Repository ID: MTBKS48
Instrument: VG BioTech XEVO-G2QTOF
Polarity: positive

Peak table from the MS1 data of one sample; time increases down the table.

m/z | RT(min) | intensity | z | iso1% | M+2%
392.291 | 11.64 | 3.5e2 | - | - | -
899.614 | 11.64 | 3.1e2 | - | - | -
102.131 | 11.64 | 5.3e2 | - | - | -
171.150 | 11.64 | 3.6e2 | - | - | -
338.337 | 11.65 | 3.5e2 | - | - | -
85.077 | 11.65 | 5.6e2 | - | - | -
854.554 | 11.65 | 3.1e2 | - | - | -
854.581 | 11.66 | 7.4e2 | - | - | -
941.610 | 11.66 | 7.4e2 | - | - | -
407.299 | 11.66 | 5.1e2 | - | - | -
606.288 | 11.66 | 4.2e2 | - | - | -
401.186 | 11.66 | 3.1e2 | - | - | -
832.634 | 11.66 | 4.7e2 | - | - | -
400.194 | 11.66 | 6.4e2 | - | - | -
898.612 | 11.66 | 6.2e2 | - | - | -
855.571 | 11.66 | 5.8e2 | 1 | 24 | -
607.301 | 11.66 | 5.3e2 | - | - | -
899.598 | 11.66 | 4.3e2 | - | - | -
876.682 | 11.66 | 3.2e2 | - | - | -
607.285 | 11.67 | 5.8e2 | - | - | -
85.075 | 11.67 | 4.6e2 | - | - | -
765.508 | 11.67 | 4.5e2 | - | - | -
810.530 | 11.67 | 5.5e2 | 1 | 38 | -
860.666 | 11.67 | 4.6e2 | 1 | 44 | -
608.305 | 11.67 | 4.3e2 | - | - | -
898.589 | 11.67 | 8.3e2 | - | - | -
876.651 | 11.67 | 3.3e2 | - | - | -
400.204 | 11.67 | 5.6e2 | - | - | -
765.493 | 11.67 | 4.0e2 | - | - | -
362.243 | 11.67 | 3.0e2 | - | - | -
88.075 | 11.67 | 2.9e2 | - | - | -
832.653 | 11.67 | 3.1e2 | - | - | -
280.101 | 11.68 | 3.0e2 | - | - | -
400.198 | 11.68 | 7.2e2 | - | - | -
897.572 | 11.68 | 5.8e2 | - | - | -
721.504 | 11.68 | 4.5e2 | - | - | -
608.293 | 11.68 | 3.0e2 | - | - | -
766.522 | 11.69 | 6.3e2 | 1 | 34 | -
606.281 | 11.69 | 3.5e2 | - | - | -
788.607 | 11.69 | 5.0e2 | - | - | -
811.543 | 11.69 | 3.2e2 | - | - | -
607.286 | 11.69 | 7.1e2 | - | - | -
744.584 | 11.69 | 4.8e2 | - | - | -
766.535 | 11.69 | 3.9e2 | - | - | -
700.553 | 11.70 | 5.6e2 | - | - | -
407.304 | 11.70 | 4.0e2 | - | - | -
101.072 | 11.70 | 3.4e2 | - | - | -
677.475 | 11.70 | 3.5e2 | - | - | -
259.167 | 11.70 | 5.6e2 | - | - | -
722.482 | 11.70 | 4.4e2 | - | - | -
769.494 | 11.71 | 3.1e2 | - | - | -
607.295 | 11.71 | 6.4e2 | 1 | 42 | -
786.488 | 11.71 | 5.8e2 | - | - | -
634.434 | 11.71 | 3.1e2 | - | - | -
684.569 | 11.71 | 3.0e2 | - | - | -
897.596 | 11.71 | 5.8e2 | 1 | 44 | -
854.581 | 11.71 | 3.0e2 | - | - | -
853.551 | 11.71 | 3.9e2 | 1 | 65 | -
400.205 | 11.71 | 3.7e2 | - | - | -
766.496 | 11.71 | 3.4e2 | - | - | -
586.454 | 11.72 | 7.3e2 | - | - | -
766.542 | 11.72 | 3.7e2 | - | - | -
407.304 | 11.72 | 3.9e2 | - | - | -
769.494 | 11.72 | 3.8e2 | - | - | -
362.239 | 11.72 | 3.0e2 | - | - | -
719.390 | 11.72 | 6.1e2 | 1 | 60 | -
88.075 | 11.72 | 4.0e2 | - | - | -
568.480 | 11.72 | 3.8e2 | - | - | -
196.068 | 11.72 | 3.0e2 | - | - | -
723.131 | 11.73 | 3.5e2 | - | - | -
809.527 | 11.73 | 3.4e2 | 1 | 61 | -
400.199 | 11.73 | 5.7e2 | - | - | -
765.558 | 11.73 | 3.7e2 | - | - | -
741.342 | 11.73 | 3.4e2 | 1 | 38 | -
680.348 | 11.73 | 3.0e2 | - | - | -
766.526 | 11.73 | 6.2e2 | - | - | -
738.483 | 11.73 | 3.6e2 | - | - | -
88.078 | 11.73 | 3.3e2 | - | - | -
765.510 | 11.73 | 5.1e2 | - | - | -
677.457 | 11.73 | 4.7e2 | - | - | -
612.500 | 11.73 | 4.3e2 | - | - | -
234.966 | 11.73 | 3.8e2 | - | - | -
552.486 | 11.73 | 3.8e2 | - | - | -
738.468 | 11.73 | 3.5e2 | - | - | -
568.476 | 11.74 | 5.0e2 | - | - | -
589.421 | 11.74 | 4.3e2 | - | - | -
723.151 | 11.74 | 3.1e2 | - | - | -
788.471 | 11.74 | 3.1e2 | - | - | -
766.514 | 11.74 | 4.8e2 | - | - | -
586.438 | 11.74 | 4.0e2 | - | - | -
85.077 | 11.74 | 5.9e2 | - | - | -
760.410 | 11.74 | 4.6e2 | - | - | -
279.087 | 11.74 | 4.5e2 | - | - | -
589.402 | 11.74 | 4.0e2 | 1 | 32 | -
793.548 | 11.74 | 3.5e2 | - | - | -
897.580 | 11.74 | 3.3e2 | - | - | -
501.356 | 11.74 | 3.7e2 | 1 | 37 | -
400.193 | 11.74 | 6.9e2 | - | - | -
607.291 | 11.75 | 5.9e2 | 1 | 19 | -
545.384 | 11.75 | 3.6e2 | 1 | 51 | -
897.609 | 11.75 | 3.2e2 | - | - | -
171.148 | 11.75 | 4.2e2 | - | - | -
338.342 | 11.75 | 3.1e2 | - | - | -
464.426 | 11.75 | 3.5e2 | - | - | -
679.329 | 11.75 | 3.0e2 | - | - | -
196.065 | 11.75 | 4.2e2 | - | - | -
633.444 | 11.75 | 3.4e2 | - | - | -
508.452 | 11.76 | 4.3e2 | - | - | -
259.171 | 11.77 | 4.9e2 | - | - | -
464.436 | 11.77 | 3.1e2 | - | - | -
171.150 | 11.77 | 3.6e2 | - | - | -
809.542 | 11.78 | 4.2e2 | - | - | -
400.199 | 11.78 | 6.6e2 | - | - | -
88.077 | 11.78 | 3.7e2 | - | - | -
259.166 | 11.78 | 3.4e2 | - | - | -
101.071 | 11.78 | 3.5e2 | - | - | -
361.242 | 11.79 | 7.9e2 | - | - | -
234.019 | 11.80 | 3.3e2 | - | - | -
171.149 | 11.80 | 3.1e2 | - | - | -
88.076 | 11.80 | 3.6e2 | - | - | -
407.297 | 11.81 | 5.4e2 | - | - | -
234.968 | 11.82 | 3.0e2 | - | - | -
407.305 | 11.83 | 5.4e2 | - | - | -
185.097 | 11.83 | 3.1e2 | - | - | -
607.288 | 11.83 | 5.6e2 | - | - | -
101.069 | 11.83 | 4.3e2 | - | - | -
457.274 | 11.84 | 3.6e2 | - | - | -
190.965 | 11.84 | 3.2e2 | - | - | -
259.168 | 11.84 | 5.9e2 | - | - | -
607.303 | 11.84 | 3.7e2 | 1 | 41 | -
139.916 | 11.84 | 2.9e2 | - | - | -
401.190 | 11.85 | 3.0e2 | - | - | -
234.018 | 11.85 | 3.5e2 | - | - | -
362.248 | 11.85 | 3.3e2 | - | - | -
196.064 | 11.85 | 6.9e2 | - | - | -
259.169 | 11.85 | 5.8e2 | - | - | -
457.275 | 11.85 | 4.9e2 | - | - | -
85.078 | 11.86 | 5.4e2 | - | - | -
383.214 | 11.86 | 3.0e2 | - | - | -
871.576 | 11.86 | 3.0e2 | - | - | -
185.096 | 11.86 | 3.1e2 | - | - | -
400.201 | 11.86 | 4.6e2 | - | - | -
85.076 | 11.87 | 4.9e2 | - | - | -
146.980 | 11.87 | 5.4e2 | - | - | -
457.267 | 11.87 | 5.0e2 | - | - | -
407.292 | 11.87 | 4.2e2 | - | - | -
419.313 | 11.88 | 4.9e2 | - | - | -
338.343 | 11.88 | 3.6e2 | - | - | -
457.271 | 11.89 | 4.1e2 | - | - | -
401.193 | 11.89 | 3.3e2 | 1 | 27 | -
236.964 | 11.90 | 2.9e2 | - | - | -
871.587 | 11.90 | 3.0e2 | - | - | -
234.016 | 11.90 | 3.1e2 | - | - | -
171.153 | 11.90 | 3.0e2 | - | - | -
101.071 | 11.90 | 4.4e2 | - | - | -
407.297 | 11.91 | 7.2e2 | - | - | -
259.166 | 11.91 | 3.8e2 | - | - | -
259.170 | 11.91 | 5.4e2 | - | - | -
146.980 | 11.92 | 5.2e2 | - | - | -
400.195 | 11.92 | 6.0e2 | - | - | -
88.076 | 11.92 | 4.2e2 | - | - | -
401.195 | 11.92 | 3.1e2 | - | - | -
419.312 | 11.92 | 4.3e2 | - | - | -
85.078 | 11.92 | 3.8e2 | - | - | -
362.240 | 11.93 | 3.7e2 | - | - | -
607.288 | 11.93 | 3.5e2 | - | - | -
457.270 | 11.93 | 3.9e2 | - | - | -
196.062 | 11.93 | 5.2e2 | - | - | -
407.303 | 11.94 | 6.1e2 | - | - | -
185.095 | 11.94 | 3.3e2 | - | - | -
376.299 | 11.94 | 3.9e2 | - | - | -
198.185 | 11.94 | 3.4e2 | - | - | -
282.277 | 11.94 | 4.2e2 | - | - | -
259.176 | 11.94 | 4.1e2 | - | - | -
266.150 | 11.94 | 3.5e2 | - | - | -
175.148 | 11.96 | 4.1e2 | - | - | -
212.198 | 11.96 | 3.2e2 | - | - | -
211.169 | 11.96 | 3.2e2 | - | - | -
259.169 | 11.97 | 5.4e2 | - | - | -
171.149 | 11.97 | 4.6e2 | - | - | -
88.076 | 11.97 | 3.8e2 | - | - | -
170.154 | 11.97 | 2.9e2 | - | - | -
254.246 | 11.97 | 4.2e2 | - | - | -
211.172 | 11.97 | 3.5e2 | - | - | -
228.198 | 11.97 | 7.4e2 | - | - | -
193.161 | 11.98 | 4.8e2 | - | - | -
146.983 | 11.98 | 3.9e2 | - | - | -
188.954 | 11.98 | 5.1e2 | - | - | -
611.190 | 11.98 | 3.1e2 | - | - | -
234.019 | 11.98 | 4.6e2 | - | - | -
313.334 | 11.99 | 3.0e2 | - | - | -
228.198 | 12.00 | 3.2e2 | - | - | -
234.024 | 12.00 | 3.0e2 | - | - | -
610.185 | 12.00 | 6.6e2 | - | - | -
85.076 | 12.00 | 5.6e2 | - | - | -
321.309 | 12.00 | 4.2e2 | - | - | -
638.229 | 12.01 | 3.2e2 | - | - | -
400.192 | 12.01 | 5.0e2 | - | - | -
631.103 | 12.01 | 3.2e2 | - | - | -
400.195 | 12.01 | 6.0e2 | - | - | -
85.077 | 12.01 | 4.5e2 | - | - | -
814.489 | 12.02 | 3.0e2 | - | - | -
638.219 | 12.03 | 6.6e2 | - | - | -
612.177 | 12.03 | 5.5e2 | - | - | -
407.307 | 12.03 | 4.4e2 | - | - | -
101.071 | 12.03 | 3.9e2 | - | - | -
124.088 | 12.03 | 3.4e2 | - | - | -
638.208 | 12.03 | 5.5e2 | - | - | -
633.115 | 12.03 | 3.9e2 | 1 | 36 | -
631.120 | 12.04 | 5.3e2 | - | - | -
362.244 | 12.04 | 4.1e2 | - | - | -
638.218 | 12.04 | 8.3e2 | 1 | 53 | 29
85.075 | 12.04 | 4.7e2 | - | - | -
871.564 | 12.04 | 3.5e2 | - | - | -
88.076 | 12.04 | 3.8e2 | - | - | -
400.198 | 12.05 | 5.2e2 | - | - | -
611.187 | 12.05 | 7.0e2 | - | - | -
339.342 | 12.05 | 5.1e2 | - | - | -
640.219 | 12.05 | 3.0e2 | - | - | -
236.964 | 12.05 | 3.0e2 | - | - | -
146.980 | 12.05 | 3.9e2 | - | - | -
632.115 | 12.06 | 3.6e2 | - | - | -
813.491 | 12.06 | 7.2e2 | 1 | 58 | -
631.112 | 12.06 | 5.7e2 | - | - | -
362.238 | 12.06 | 3.0e2 | - | - | -
196.062 | 12.07 | 6.2e2 | - | - | -
339.346 | 12.07 | 5.5e2 | 1 | 16 | -
639.211 | 12.07 | 4.2e2 | - | - | -
234.020 | 12.07 | 4.0e2 | - | - | -
638.232 | 12.07 | 3.3e2 | - | - | -
407.298 | 12.07 | 7.2e2 | - | - | -
638.207 | 12.08 | 3.4e2 | - | - | -
88.076 | 12.08 | 3.0e2 | - | - | -
234.964 | 12.09 | 3.1e2 | - | - | -
146.981 | 12.09 | 5.3e2 | - | - | -
400.191 | 12.10 | 3.2e2 | - | - | -
234.961 | 12.10 | 4.1e2 | - | - | -
611.194 | 12.11 | 4.0e2 | - | - | -
101.070 | 12.11 | 3.3e2 | - | - | -
236.963 | 12.11 | 3.2e2 | - | - | -
196.070 | 12.11 | 5.1e2 | - | - | -
259.172 | 12.12 | 4.5e2 | - | - | -
146.983 | 12.12 | 3.1e2 | - | - | -
170.096 | 12.12 | 3.0e2 | - | - | -
196.065 | 12.12 | 8.3e2 | 1 | 10 | -
171.147 | 12.13 | 3.4e2 | - | - | -
259.168 | 12.13 | 4.5e2 | - | - | -
400.187 | 12.13 | 3.8e2 | - | - | -
85.079 | 12.13 | 3.3e2 | - | - | -
236.960 | 12.13 | 3.1e2 | - | - | -
85.076 | 12.14 | 5.1e2 | - | - | -
171.150 | 12.14 | 4.0e2 | - | - | -
234.020 | 12.14 | 4.6e2 | - | - | -
969.644 | 12.14 | 3.7e2 | - | - | -
881.604 | 12.15 | 3.4e2 | - | - | -
236.965 | 12.15 | 3.6e2 | - | - | -
881.585 | 12.16 | 6.4e2 | 1 | 53 | -
101.070 | 12.16 | 4.3e2 | - | - | -
925.610 | 12.16 | 5.1e2 | - | - | -
882.602 | 12.16 | 3.8e2 | 1 | 71 | -
400.203 | 12.17 | 4.8e2 | - | - | -
400.196 | 12.17 | 6.4e2 | - | - | -
234.021 | 12.17 | 5.1e2 | - | - | -
259.170 | 12.17 | 5.2e2 | - | - | -
196.064 | 12.18 | 8.5e2 | - | - | -
925.623 | 12.18 | 4.8e2 | - | - | -
88.076 | 12.18 | 2.9e2 | - | - | -
837.576 | 12.18 | 5.1e2 | - | - | -
234.963 | 12.19 | 3.1e2 | - | - | -
130.160 | 12.19 | 3.1e2 | - | - | -
102.128 | 12.20 | 8.4e2 | - | - | -
881.599 | 12.20 | 6.3e2 | - | - | -
838.584 | 12.20 | 2.9e2 | - | - | -
793.549 | 12.21 | 4.1e2 | - | - | -
925.637 | 12.21 | 3.6e2 | - | - | -
149.927 | 12.21 | 4.9e2 | - | - | -
400.200 | 12.21 | 4.6e2 | - | - | -
185.094 | 12.21 | 2.9e2 | - | - | -
146.981 | 12.22 | 3.3e2 | - | - | -
234.019 | 12.23 | 4.9e2 | - | - | -
338.345 | 12.24 | 4.6e2 | - | - | -
259.166 | 12.24 | 3.4e2 | 1 | 27 | -
146.983 | 12.25 | 3.3e2 | - | - | -
259.170 | 12.25 | 5.2e2 | - | - | -
236.964 | 12.26 | 3.3e2 | - | - | -
144.982 | 12.26 | 8.2e2 | - | - | -
234.963 | 12.26 | 3.6e2 | - | - | -
400.198 | 12.27 | 5.3e2 | - | - | -
171.151 | 12.27 | 3.1e2 | - | - | -
101.071 | 12.27 | 4.3e2 | - | - | -
361.247 | 12.28 | 4.8e2 | - | - | -
234.961 | 12.29 | 4.0e2 | - | - | -
400.195 | 12.29 | 5.6e2 | - | - | -
88.075 | 12.29 | 3.5e2 | - | - | -
338.347 | 12.30 | 3.3e2 | - | - | -
171.150 | 12.30 | 3.0e2 | - | - | -
400.190 | 12.30 | 4.0e2 | - | - | -
280.098 | 12.31 | 3.3e2 | - | - | -
234.018 | 12.31 | 5.5e2 | - | - | -
407.299 | 12.32 | 7.2e2 | - | - | -
234.965 | 12.32 | 3.7e2 | - | - | -
234.020 | 12.33 | 5.8e2 | - | - | -
236.963 | 12.33 | 3.6e2 | - | - | -
362.239 | 12.33 | 3.3e2 | - | - | -
234.017 | 12.34 | 4.9e2 | - | - | -
234.960 | 12.34 | 3.7e2 | - | - | -
338.336 | 12.34 | 5.2e2 | - | - | -
259.169 | 12.36 | 5.8e2 | - | - | -
234.966 | 12.36 | 3.7e2 | - | - | -
400.192 | 12.37 | 4.7e2 | - | - | -
236.962 | 12.37 | 3.0e2 | - | - | -
234.018 | 12.37 | 4.7e2 | - | - | -
338.341 | 12.38 | 3.6e2 | - | - | -
407.305 | 12.39 | 4.7e2 | - | - | -
144.985 | 12.39 | 6.0e2 | - | - | -
259.174 | 12.39 | 4.3e2 | - | - | -
234.020 | 12.40 | 4.3e2 | - | - | -
85.076 | 12.41 | 5.9e2 | - | - | -
146.981 | 12.41 | 4.7e2 | - | - | -
234.962 | 12.41 | 4.4e2 | - | - | -
147.933 | 12.41 | 5.8e2 | - | - | -
234.017 | 12.42 | 3.6e2 | - | - | -
236.963 | 12.43 | 4.0e2 | - | - | -
400.198 | 12.43 | 4.5e2 | - | - | -
259.171 | 12.44 | 5.0e2 | - | - | -
280.097 | 12.44 | 3.2e2 | - | - | -
401.193 | 12.45 | 3.7e2 | - | - | -
234.020 | 12.45 | 4.6e2 | - | - | -
171.150 | 12.45 | 3.2e2 | - | - | -
124.088 | 12.48 | 3.6e2 | - | - | -
259.168 | 12.49 | 4.1e2 | - | - | -
338.348 | 12.49 | 3.6e2 | - | - | -
361.247 | 12.49 | 6.2e2 | - | - | -
407.302 | 12.49 | 7.2e2 | 1 | 12 | -
234.021 | 12.49 | 4.8e2 | - | - | -
280.097 | 12.49 | 4.2e2 | - | - | -
407.295 | 12.50 | 6.3e2 | 1 | 39 | -
400.194 | 12.50 | 4.8e2 | 1 | 44 | -
259.169 | 12.51 | 4.8e2 | - | - | -
85.077 | 12.51 | 4.7e2 | - | - | -
234.017 | 12.51 | 4.0e2 | - | - | -
234.971 | 12.52 | 3.0e2 | - | - | -
366.372 | 12.53 | 7.3e2 | - | - | -
407.293 | 12.53 | 4.0e2 | 1 | 36 | -
101.071 | 12.53 | 2.9e2 | - | - | -
338.336 | 12.54 | 3.1e2 | - | - | -
400.200 | 12.54 | 4.4e2 | - | - | -
407.293 | 12.54 | 3.3e2 | - | - | -
407.300 | 12.54 | 7.2e2 | - | - | -
234.962 | 12.54 | 3.2e2 | - | - | -
85.077 | 12.55 | 4.9e2 | - | - | -
367.370 | 12.55 | 3.6e2 | - | - | -
130.160 | 12.55 | 3.6e2 | - | - | -
101.070 | 12.55 | 4.2e2 | - | - | -
234.022 | 12.55 | 5.6e2 | - | - | -
367.383 | 12.55 | 5.1e2 | - | - | -
367.376 | 12.56 | 4.5e2 | - | - | -
88.076 | 12.56 | 3.8e2 | - | - | -
259.172 | 12.56 | 4.9e2 | 1 | 23 | -
383.220 | 12.56 | 3.0e2 | - | - | -
206.021 | 12.57 | 4.2e2 | - | - | -
101.072 | 12.57 | 4.1e2 | - | - | -
407.296 | 12.57 | 7.0e2 | 1 | 11 | -
234.961 | 12.57 | 3.0e2 | - | - | -
162.993 | 12.58 | 5.4e2 | - | - | -
207.040 | 12.58 | 4.3e2 | - | - | -
338.347 | 12.58 | 3.0e2 | - | - | -
206.016 | 12.58 | 5.5e2 | - | - | -
104.109 | 12.58 | 3.7e2 | - | - | -
105.954 | 12.59 | 7.5e2 | - | - | -
124.086 | 12.59 | 3.1e2 | - | - | -
259.166 | 12.59 | 4.2e2 | 1 | 29 | -
205.035 | 12.59 | 3.6e2 | - | - | -
192.988 | 12.59 | 3.8e2 | - | - | -
104.107 | 12.60 | 3.6e2 | - | - | -
206.016 | 12.61 | 2.9e2 | - | - | -
196.061 | 12.62 | 5.7e2 | - | - | -
234.963 | 12.63 | 3.4e2 | - | - | -
85.077 | 12.63 | 3.7e2 | - | - | -
236.964 | 12.63 | 3.4e2 | - | - | -
361.234 | 12.63 | 5.8e2 | 1 | 33 | -
259.173 | 12.65 | 3.1e2 | - | - | -
234.020 | 12.65 | 6.5e2 | - | - | -
206.022 | 12.65 | 4.3e2 | - | - | -
145.983 | 12.65 | 3.4e2 | - | - | -
259.169 | 12.66 | 6.4e2 | - | - | -
190.989 | 12.66 | 3.5e2 | - | - | -
234.962 | 12.66 | 3.3e2 | - | - | -
196.070 | 12.67 | 4.4e2 | - | - | -
85.077 | 12.67 | 4.0e2 | - | - | -
105.954 | 12.68 | 4.4e2 | - | - | -
271.975 | 12.69 | 3.2e2 | - | - | -
145.983 | 12.69 | 3.3e2 | - | - | -
234.015 | 12.70 | 7.6e2 | - | - | -
407.301 | 12.70 | 6.8e2 | - | - | -
361.238 | 12.71 | 6.9e2 | - | - | -
88.078 | 12.71 | 5.5e2 | - | - | -
190.960 | 12.72 | 7.7e2 | - | - | -
234.962 | 12.72 | 4.6e2 | - | - | -
190.992 | 12.72 | 3.0e2 | - | - | -
